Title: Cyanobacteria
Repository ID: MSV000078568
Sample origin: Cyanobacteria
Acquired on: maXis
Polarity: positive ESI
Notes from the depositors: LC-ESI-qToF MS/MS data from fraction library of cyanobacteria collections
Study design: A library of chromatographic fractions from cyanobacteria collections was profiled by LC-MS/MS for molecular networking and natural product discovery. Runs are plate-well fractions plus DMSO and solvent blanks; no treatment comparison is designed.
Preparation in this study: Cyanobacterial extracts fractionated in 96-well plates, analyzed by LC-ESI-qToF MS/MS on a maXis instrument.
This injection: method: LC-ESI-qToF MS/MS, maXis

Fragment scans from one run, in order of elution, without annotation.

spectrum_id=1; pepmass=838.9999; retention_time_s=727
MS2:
226.950 [999]
566.889 [455]
702.863 [438]
430.914 [341]
634.877 [316]
362.924 [277]
498.899 [190]
770.858 [186]
294.937 [151]
158.961 [144]
//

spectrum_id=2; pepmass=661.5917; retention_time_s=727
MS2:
226.950 [999]
601.444 [898]
489.317 [831]
658.492 [780]
207.069 [755]
225.073 [604]
194.099 [579]
437.216 [537]
169.146 [520]
550.341 [520]
//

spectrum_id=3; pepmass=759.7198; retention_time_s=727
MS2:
647.443 [999]
226.950 [550]
756.531 [518]
648.447 [490]
535.318 [403]
158.964 [385]
298.915 [321]
649.462 [303]
686.428 [303]
517.314 [298]
//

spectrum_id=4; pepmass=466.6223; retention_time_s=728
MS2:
158.966 [999]
353.262 [632]
243.948 [486]
370.326 [476]
152.070 [467]
353.075 [449]
327.866 [412]
463.281 [394]
226.950 [385]
361.203 [385]
//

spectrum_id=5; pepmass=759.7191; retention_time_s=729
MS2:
158.963 [999]
648.454 [893]
430.906 [863]
647.437 [681]
498.895 [659]
226.948 [568]
216.917 [545]
535.320 [530]
685.440 [530]
756.515 [522]
//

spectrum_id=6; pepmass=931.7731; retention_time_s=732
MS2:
565.281 [999]
566.287 [758]
226.950 [373]
551.264 [303]
653.301 [294]
567.300 [261]
552.271 [240]
929.695 [224]
844.604 [222]
607.257 [219]
//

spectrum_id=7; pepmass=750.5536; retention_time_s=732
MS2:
709.381 [999]
711.378 [553]
710.386 [416]
686.445 [181]
747.862 [171]
146.115 [145]
712.378 [140]
687.438 [135]
218.924 [127]
158.963 [105]
//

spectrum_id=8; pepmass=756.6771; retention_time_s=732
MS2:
226.948 [999]
712.384 [912]
685.424 [657]
498.908 [603]
753.414 [577]
713.390 [496]
754.435 [422]
711.384 [402]
362.931 [396]
227.052 [362]
//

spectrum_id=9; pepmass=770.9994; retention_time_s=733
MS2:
226.950 [999]
430.911 [523]
498.900 [499]
362.923 [318]
566.888 [271]
158.963 [224]
634.875 [222]
702.856 [204]
568.895 [95]
499.909 [85]
//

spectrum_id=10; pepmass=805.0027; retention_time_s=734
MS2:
226.950 [999]
146.116 [921]
498.901 [477]
362.925 [404]
430.906 [395]
634.871 [275]
147.121 [200]
100.111 [172]
227.959 [166]
158.963 [120]
//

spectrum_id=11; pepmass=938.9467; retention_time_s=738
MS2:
226.949 [999]
158.961 [232]
430.908 [224]
634.873 [182]
277.180 [147]
702.876 [135]
294.946 [119]
498.895 [119]
566.281 [117]
629.238 [117]
//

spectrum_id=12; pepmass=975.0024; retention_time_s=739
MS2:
226.948 [999]
362.929 [498]
430.912 [413]
702.868 [371]
838.837 [258]
703.852 [245]
607.257 [235]
566.888 [202]
634.870 [171]
494.565 [170]
//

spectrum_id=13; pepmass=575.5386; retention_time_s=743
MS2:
573.453 [999]
158.985 [532]
226.975 [385]
463.345 [368]
391.364 [356]
507.191 [321]
368.922 [316]
203.094 [304]
572.581 [304]
421.393 [292]
//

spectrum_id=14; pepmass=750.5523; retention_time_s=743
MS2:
709.454 [999]
711.453 [608]
710.462 [576]
712.461 [387]
226.978 [369]
747.932 [236]
693.412 [157]
158.975 [135]
686.500 [121]
284.002 [107]
//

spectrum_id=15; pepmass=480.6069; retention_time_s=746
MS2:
256.262 [999]
228.231 [616]
257.270 [412]
228.267 [273]
431.241 [216]
146.124 [200]
420.881 [184]
213.010 [179]
340.362 [159]
342.211 [155]
//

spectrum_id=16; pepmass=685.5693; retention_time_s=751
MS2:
685.568 [999]
226.993 [204]
158.995 [76]
363.001 [75]
228.007 [70]
385.987 [46]
496.863 [42]
634.999 [40]
171.926 [38]
522.698 [38]
//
